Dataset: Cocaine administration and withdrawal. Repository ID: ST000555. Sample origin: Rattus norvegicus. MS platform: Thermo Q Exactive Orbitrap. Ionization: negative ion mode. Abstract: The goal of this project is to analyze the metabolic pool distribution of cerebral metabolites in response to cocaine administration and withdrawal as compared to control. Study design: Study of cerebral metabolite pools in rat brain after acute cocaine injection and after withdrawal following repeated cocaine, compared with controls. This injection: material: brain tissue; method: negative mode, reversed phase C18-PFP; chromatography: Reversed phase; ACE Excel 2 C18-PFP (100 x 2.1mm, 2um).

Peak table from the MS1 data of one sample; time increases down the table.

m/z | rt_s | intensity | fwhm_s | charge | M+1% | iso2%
525.3 | 305 | 1.7e4 | 3 | 1 | 43 | -
239.2 | 305 | 1.4e4 | 2 | - | - | -
342.4 | 305 | 8.8e3 | 2 | - | - | -
205.1 | 305 | 8.2e3 | 5 | - | - | -
419.2 | 305 | 7.2e3 | 5 | - | - | -
396.3 | 305 | 7.0e3 | 9 | - | - | -
527.3 | 305 | 6.9e3 | 4 | - | - | -
859.4 | 305 | 6.6e3 | 7 | - | - | -
679.3 | 305 | 6.6e3 | 2 | - | - | -
451.3 | 305 | 6.2e3 | 5 | - | - | -
338.5 | 305 | 6.2e3 | 3 | - | - | -
833.3 | 305 | 6.2e3 | 4 | - | - | -
645.1 | 305 | 6.0e3 | 3 | - | - | -
254.4 | 305 | 5.8e3 | 6 | - | - | -
977.1 | 305 | 5.6e3 | 4 | - | - | -
730.4 | 305 | 5.4e3 | 4 | - | - | -
185.0 | 305 | 2.8e4 | 7 | 1 | 13 | -
385.2 | 305 | 1.8e4 | 2 | 1 | 34 | -
528.4 | 305 | 9.3e3 | 3 | - | - | -
440.5 | 305 | 7.3e3 | 7 | - | - | -
896.9 | 305 | 6.8e3 | 9 | - | - | -
406.3 | 305 | 6.1e3 | 3 | - | - | -
487.4 | 305 | 5.9e3 | 7 | - | - | -
209.2 | 306 | 2.1e4 | 2 | 1 | 21 | -
479.3 | 306 | 1.6e4 | 3 | - | - | -
101.0 | 306 | 1.6e4 | 122 | - | - | -
517.3 | 306 | 1.2e4 | 2 | - | - | -
334.5 | 306 | 1.1e4 | 5 | - | - | -
886.7 | 306 | 1.1e4 | 4 | - | - | -
518.3 | 306 | 9.1e3 | 4 | - | - | -
656.4 | 306 | 6.8e3 | 4 | - | - | -
418.3 | 306 | 6.6e3 | 8 | - | - | -
834.2 | 306 | 6.0e3 | 8 | - | - | -
370.3 | 306 | 5.9e3 | 3 | - | - | -
258.3 | 306 | 5.6e3 | 3 | - | - | -
649.0 | 306 | 5.4e3 | 6 | - | - | -
245.1 | 306 | 1.8e4 | 2 | - | - | -
357.0 | 306 | 1.4e4 | 4 | - | - | -
412.4 | 306 | 1.1e4 | 3 | - | - | -
864.6 | 306 | 1.1e4 | 3 | - | - | -
912.8 | 306 | 9.3e3 | 3 | - | - | -
958.0 | 306 | 7.6e3 | 3 | - | - | -
509.3 | 306 | 6.6e3 | 6 | - | - | -
917.2 | 306 | 6.4e3 | 4 | - | - | -
786.7 | 306 | 6.3e3 | 3 | - | - | -
501.4 | 306 | 6.0e3 | 5 | - | - | -
389.1 | 306 | 5.5e3 | 9 | - | - | -
921.9 | 306 | 5.5e3 | 5 | - | - | -
181.0 | 306 | 5.4e3 | 7 | - | - | -
265.2 | 306 | 1.7e4 | 2 | - | - | -
263.2 | 306 | 1.6e4 | 3 | - | - | -
719.1 | 306 | 6.8e3 | 5 | - | - | -
516.8 | 306 | 6.5e3 | 4 | - | - | -
348.4 | 306 | 6.1e3 | 4 | - | - | -
503.2 | 306 | 5.4e3 | 3 | - | - | -
294.3 | 307 | 1.3e4 | 4 | - | - | -
979.1 | 307 | 1.0e4 | 3 | - | - | -
810.6 | 307 | 9.5e3 | 3 | - | - | -
931.0 | 307 | 8.8e3 | 3 | - | - | -
426.3 | 307 | 8.5e3 | 2 | - | - | -
367.4 | 307 | 8.4e3 | 12 | - | - | -
609.4 | 307 | 7.3e3 | 4 | - | - | -
916.6 | 307 | 6.6e3 | 6 | - | - | -
482.5 | 307 | 6.3e3 | 5 | - | - | -
880.6 | 307 | 5.8e3 | 3 | - | - | -
463.3 | 307 | 2.4e4 | 1 | - | - | -
301.1 | 307 | 2.0e4 | 3 | 1 | 29 | -
900.4 | 307 | 1.5e4 | 4 | - | - | -
432.3 | 307 | 1.1e4 | 2 | - | - | -
886.0 | 307 | 9.2e3 | 3 | - | - | -
460.5 | 307 | 7.9e3 | 6 | - | - | -
913.9 | 307 | 7.5e3 | 4 | - | - | -
702.3 | 307 | 7.0e3 | 2 | - | - | -
336.5 | 307 | 6.8e3 | 4 | - | - | -
598.4 | 307 | 5.8e3 | 6 | - | - | -
565.2 | 307 | 5.5e3 | 3 | - | - | -
679.6 | 308 | 2.1e4 | 3 | - | - | -
329.3 | 308 | 1.9e4 | 3 | - | - | -
400.3 | 308 | 1.1e4 | 4 | - | - | -
764.6 | 308 | 8.4e3 | 2 | - | - | -
924.8 | 308 | 6.8e3 | 2 | - | - | -
477.3 | 308 | 5.7e3 | 2 | - | - | -
337.3 | 308 | 2.1e4 | 2 | - | - | -
229.1 | 308 | 2.0e4 | 6 | - | - | -
288.1 | 308 | 1.7e4 | 1 | - | - | -
498.4 | 308 | 1.7e4 | 4 | - | - | -
978.3 | 308 | 1.6e4 | 4 | - | - | -
115.0 | 308 | 1.5e4 | 112 | - | - | -
420.7 | 308 | 1.3e4 | 3 | - | - | -
417.2 | 308 | 1.2e4 | 2 | - | - | -
410.3 | 308 | 7.3e3 | 4 | - | - | -
761.4 | 308 | 7.1e3 | 3 | - | - | -
777.0 | 308 | 6.9e3 | 4 | - | - | -
834.8 | 308 | 6.8e3 | 6 | - | - | -
975.6 | 308 | 6.3e3 | 3 | - | - | -
354.4 | 308 | 6.1e3 | 5 | - | - | -
725.3 | 308 | 6.0e3 | 2 | - | - | -
739.3 | 308 | 5.8e3 | 6 | - | - | -
629.7 | 308 | 5.6e3 | 3 | - | - | -
290.2 | 309 | 2.8e4 | 2 | - | - | -
